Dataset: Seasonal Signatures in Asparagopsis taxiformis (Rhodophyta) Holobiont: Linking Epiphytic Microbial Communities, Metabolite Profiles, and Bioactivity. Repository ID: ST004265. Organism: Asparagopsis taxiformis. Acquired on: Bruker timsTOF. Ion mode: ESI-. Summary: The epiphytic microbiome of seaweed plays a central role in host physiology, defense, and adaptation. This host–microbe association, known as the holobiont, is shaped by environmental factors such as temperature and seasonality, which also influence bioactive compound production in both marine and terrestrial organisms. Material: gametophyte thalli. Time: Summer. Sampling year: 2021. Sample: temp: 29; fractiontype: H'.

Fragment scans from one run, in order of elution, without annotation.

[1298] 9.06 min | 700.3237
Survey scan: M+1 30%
126.905 <32>
167.072 <43>
255.234 <62>
256.239 <31>
312.275 <27>
312.290 <100>
403.154 <31>
462.361 <28>
516.286 <29>
641.572 <82>
642.582 <44>

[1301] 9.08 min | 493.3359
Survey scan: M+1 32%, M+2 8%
363.186 <4>
493.336 <100>

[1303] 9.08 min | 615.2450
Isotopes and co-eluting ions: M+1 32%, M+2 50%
126.904 <56>
138.941 <87>
140.938 <51>
255.233 <100>
283.263 <26>
531.378 <31>
601.450 <54>

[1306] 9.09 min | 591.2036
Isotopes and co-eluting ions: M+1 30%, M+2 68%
349.211 <70>
493.329 <89>
589.443 <100>

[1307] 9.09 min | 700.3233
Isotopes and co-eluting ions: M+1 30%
111.011 <16>
126.906 <39>
167.073 <22>
255.229 <28>
312.292 <100>
403.164 <16>
476.258 <23>
491.324 <21>
516.275 <27>
641.570 <52>

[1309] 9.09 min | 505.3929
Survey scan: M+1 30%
505.395 <100>
505.440 <7>

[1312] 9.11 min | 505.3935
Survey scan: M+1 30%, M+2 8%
505.228 <3>
505.336 <3>
505.394 <100>

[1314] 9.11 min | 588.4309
114.894 <4>
214.202 <8>
255.233 <51>
256.236 <52>
257.236 <5>
588.432 <100>

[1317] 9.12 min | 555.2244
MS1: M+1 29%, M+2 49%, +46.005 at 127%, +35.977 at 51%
493.337 <100>

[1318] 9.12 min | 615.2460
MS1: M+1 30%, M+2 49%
138.939 <65>
140.941 <68>
255.235 <60>
363.181 <60>
601.457 <100>

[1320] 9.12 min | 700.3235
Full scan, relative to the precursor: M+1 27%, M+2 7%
167.073 <23>
255.229 <53>
312.290 <92>
313.291 <51>
496.285 <28>
641.572 <100>
642.578 <25>
655.423 <36>

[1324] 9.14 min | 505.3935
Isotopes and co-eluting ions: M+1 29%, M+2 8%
505.394 <100>

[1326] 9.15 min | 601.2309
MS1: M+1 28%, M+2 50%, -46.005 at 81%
124.924 <91>
126.905 <23>
126.922 <100>
223.130 <6>
271.228 <29>

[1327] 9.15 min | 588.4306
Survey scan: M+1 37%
112.984 <7>
255.233 <66>
256.235 <17>
257.241 <7>
281.249 <32>
570.228 <6>
588.430 <100>

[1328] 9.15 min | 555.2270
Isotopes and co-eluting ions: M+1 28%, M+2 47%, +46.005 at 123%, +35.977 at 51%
281.250 <100>

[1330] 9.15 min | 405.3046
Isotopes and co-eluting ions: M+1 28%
389.257 <65>
405.303 <100>

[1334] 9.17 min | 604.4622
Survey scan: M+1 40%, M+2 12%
124.925 <7>
126.905 <11>
126.922 <55>
467.226 <5>
604.461 <100>

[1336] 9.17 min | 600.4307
124.925 <100>
125.927 <4>
126.922 <55>
271.230 <3>
272.255 <4>
600.430 <50>

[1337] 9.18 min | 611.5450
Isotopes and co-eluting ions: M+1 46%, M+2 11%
138.941 <1>
281.249 <100>
282.252 <19>
533.352 <2>

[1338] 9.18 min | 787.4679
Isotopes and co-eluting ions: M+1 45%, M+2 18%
126.904 <6>
255.231 <6>
302.215 <5>
699.533 <6>
787.468 <100>

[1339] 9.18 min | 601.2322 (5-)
124.924 <100>
126.922 <99>
160.841 <1>
271.227 <4>
534.356 <2>
555.223 <2>
556.232 <1>
601.228 <2>
603.230 <2>
603.421 <1>
604.425 <7>
604.461 <19>
605.464 <1>
1191.684 <1>
1213.308 <1>
1260.600 <1>
1356.121 <1>

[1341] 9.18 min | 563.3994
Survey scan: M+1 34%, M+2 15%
126.906 <6>
127.002 <2>
229.181 <30>
243.197 <24>
256.238 <2>
257.208 <3>
281.249 <100>
282.254 <19>
283.256 <3>
319.197 <3>
333.213 <4>
561.436 <2>
563.402 <9>

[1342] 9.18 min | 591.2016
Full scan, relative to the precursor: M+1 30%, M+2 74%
126.902 <65>
161.100 <57>
281.251 <67>
282.251 <99>
589.428 <100>

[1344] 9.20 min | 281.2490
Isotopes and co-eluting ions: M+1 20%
263.236 <1>
281.249 <100>

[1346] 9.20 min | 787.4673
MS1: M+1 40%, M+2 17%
126.906 <9>
230.830 <5>
255.234 <6>
785.465 <5>
785.681 <7>
787.467 <100>

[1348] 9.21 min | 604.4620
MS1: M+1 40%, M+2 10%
124.924 <4>
126.922 <64>
272.233 <5>
602.448 <5>
604.461 <100>

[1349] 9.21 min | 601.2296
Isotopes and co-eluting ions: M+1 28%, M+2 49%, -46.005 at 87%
124.925 <100>
126.922 <94>
218.832 <3>
271.231 <5>

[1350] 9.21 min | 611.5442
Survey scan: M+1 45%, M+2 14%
281.249 <100>
282.252 <16>
283.255 <1>

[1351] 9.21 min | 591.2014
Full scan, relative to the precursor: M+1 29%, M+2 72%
114.894 <65>
126.907 <83>
161.101 <100>
424.254 <62>
467.267 <56>
589.438 <84>

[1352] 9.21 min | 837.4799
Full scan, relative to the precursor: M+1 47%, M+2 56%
281.229 <1>
281.249 <100>
282.224 <2>
282.253 <20>
283.256 <3>

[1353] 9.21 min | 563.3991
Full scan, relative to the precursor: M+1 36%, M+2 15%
126.901 <3>
126.905 <3>
229.181 <12>
243.196 <28>
244.200 <4>
255.230 <3>
281.225 <2>
281.249 <100>
282.253 <19>
511.436 <4>
563.397 <7>

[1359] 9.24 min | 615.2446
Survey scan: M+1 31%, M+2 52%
126.905 <14>
138.941 <71>
140.937 <57>
194.800 <16>
281.250 <85>
282.253 <100>
283.255 <55>
531.372 <16>
535.350 <19>
601.450 <13>

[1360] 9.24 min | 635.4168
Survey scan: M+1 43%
101.026 <78>
119.036 <88>
161.043 <100>
281.250 <96>
303.234 <88>

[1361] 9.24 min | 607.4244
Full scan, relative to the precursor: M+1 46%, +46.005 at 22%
257.213 <100>
258.217 <24>
349.204 <39>
421.158 <10>
605.433 <27>
605.463 <13>
607.428 <84>

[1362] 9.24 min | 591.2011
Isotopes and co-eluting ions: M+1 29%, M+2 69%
126.909 <65>
281.250 <100>

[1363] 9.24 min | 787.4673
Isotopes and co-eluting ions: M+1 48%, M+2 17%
126.905 <37>
207.138 <8>
249.185 <9>
301.225 <9>
787.468 <100>

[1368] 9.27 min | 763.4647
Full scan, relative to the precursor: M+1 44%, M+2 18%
126.904 <5>
161.100 <2>
251.202 <4>
529.255 <4>
530.260 <8>
763.467 <100>

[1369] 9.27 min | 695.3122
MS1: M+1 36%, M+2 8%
695.314 <100>

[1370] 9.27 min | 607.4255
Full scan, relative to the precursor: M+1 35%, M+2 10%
257.213 <100>
258.216 <22>
349.206 <30>
350.211 <8>
531.378 <7>
595.923 <7>
605.469 <9>
607.429 <80>

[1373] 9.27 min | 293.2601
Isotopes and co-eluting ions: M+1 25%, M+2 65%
221.154 <100>
226.833 <63>
236.106 <93>

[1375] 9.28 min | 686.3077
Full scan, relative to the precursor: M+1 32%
126.905 <100>
130.945 <11>
312.290 <9>
355.323 <15>
641.578 <13>
642.582 <5>

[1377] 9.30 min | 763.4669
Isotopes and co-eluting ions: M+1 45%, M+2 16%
126.907 <1>
161.100 <2>
529.260 <3>
763.467 <100>

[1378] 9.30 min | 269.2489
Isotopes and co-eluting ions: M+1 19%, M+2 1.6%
269.249 <100>

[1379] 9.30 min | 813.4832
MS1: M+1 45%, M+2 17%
126.905 <9>
255.233 <28>
256.236 <16>
753.426 <6>
813.482 <100>

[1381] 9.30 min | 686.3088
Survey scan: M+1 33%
126.905 <100>
167.064 <6>
253.083 <5>
312.291 <5>
313.296 <5>
355.323 <13>
641.577 <14>

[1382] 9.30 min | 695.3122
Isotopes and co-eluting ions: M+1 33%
101.024 <33>
126.906 <100>
695.311 <96>

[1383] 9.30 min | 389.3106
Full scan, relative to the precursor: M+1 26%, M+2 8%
329.288 <100>

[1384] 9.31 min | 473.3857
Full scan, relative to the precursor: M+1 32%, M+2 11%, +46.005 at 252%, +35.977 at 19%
473.335 <24>
473.382 <100>

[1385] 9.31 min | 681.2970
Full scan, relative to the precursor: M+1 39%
126.905 <100>
126.952 <3>
271.231 <3>
681.291 <5>

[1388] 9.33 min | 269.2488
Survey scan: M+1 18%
228.677 <2>
269.249 <100>

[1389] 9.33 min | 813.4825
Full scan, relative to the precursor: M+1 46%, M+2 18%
126.905 <6>
255.234 <15>
256.235 <4>
813.484 <100>

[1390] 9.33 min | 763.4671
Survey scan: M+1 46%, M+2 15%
116.927 <4>
126.905 <4>
301.179 <3>
301.221 <3>
329.291 <3>
529.254 <3>
763.466 <100>

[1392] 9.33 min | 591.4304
126.904 <16>
218.832 <14>
241.219 <37>
257.214 <100>
281.248 <10>
296.274 <10>
333.212 <38>
338.176 <12>
349.194 <15>
349.206 <47>
589.422 <9>
591.432 <79>

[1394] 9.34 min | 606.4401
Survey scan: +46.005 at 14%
126.905 <19>
126.923 <21>
127.925 <10>
255.229 <19>
257.214 <15>
349.212 <10>
350.209 <10>
604.461 <13>
606.442 <100>

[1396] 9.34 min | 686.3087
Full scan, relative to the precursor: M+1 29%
126.905 <100>
281.252 <11>
312.293 <12>
355.321 <8>
641.574 <28>

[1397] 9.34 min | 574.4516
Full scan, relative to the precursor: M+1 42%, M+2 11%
243.199 <10>
269.252 <4>
281.250 <4>
333.208 <3>
572.439 <4>
574.452 <100>

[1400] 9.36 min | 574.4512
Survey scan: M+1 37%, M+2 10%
243.188 <3>
243.198 <5>
257.205 <2>
349.207 <4>
365.166 <4>
509.255 <3>
572.446 <5>
574.452 <100>

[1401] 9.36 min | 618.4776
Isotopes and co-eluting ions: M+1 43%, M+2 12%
126.905 <4>
140.938 <4>
363.189 <7>
364.188 <4>
531.374 <9>
532.368 <4>
601.420 <4>
601.446 <8>
602.455 <8>
618.476 <100>

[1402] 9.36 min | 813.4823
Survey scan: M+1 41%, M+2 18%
126.906 <5>
255.235 <13>
425.118 <3>
737.414 <3>
813.483 <100>

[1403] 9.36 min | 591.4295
126.905 <12>
241.218 <22>
255.195 <21>
256.198 <13>
257.214 <100>
258.219 <20>
324.273 <11>
333.211 <77>
337.166 <24>
349.205 <76>
350.206 <19>
351.208 <10>
589.412 <15>
591.430 <82>

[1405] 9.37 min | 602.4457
124.925 <56>
126.922 <95>
269.251 <8>
270.254 <10>
271.225 <14>
602.447 <100>

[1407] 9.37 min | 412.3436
353.321 <100>

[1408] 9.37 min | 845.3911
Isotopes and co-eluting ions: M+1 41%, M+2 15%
126.905 <32>
247.171 <14>
249.187 <23>
250.189 <17>
253.095 <66>
263.161 <15>
275.203 <20>
289.176 <17>
301.219 <88>
302.218 <62>
317.214 <42>
485.277 <18>
486.280 <21>
511.290 <19>
537.309 <61>
785.479 <21>
843.388 <100>
845.392 <86>
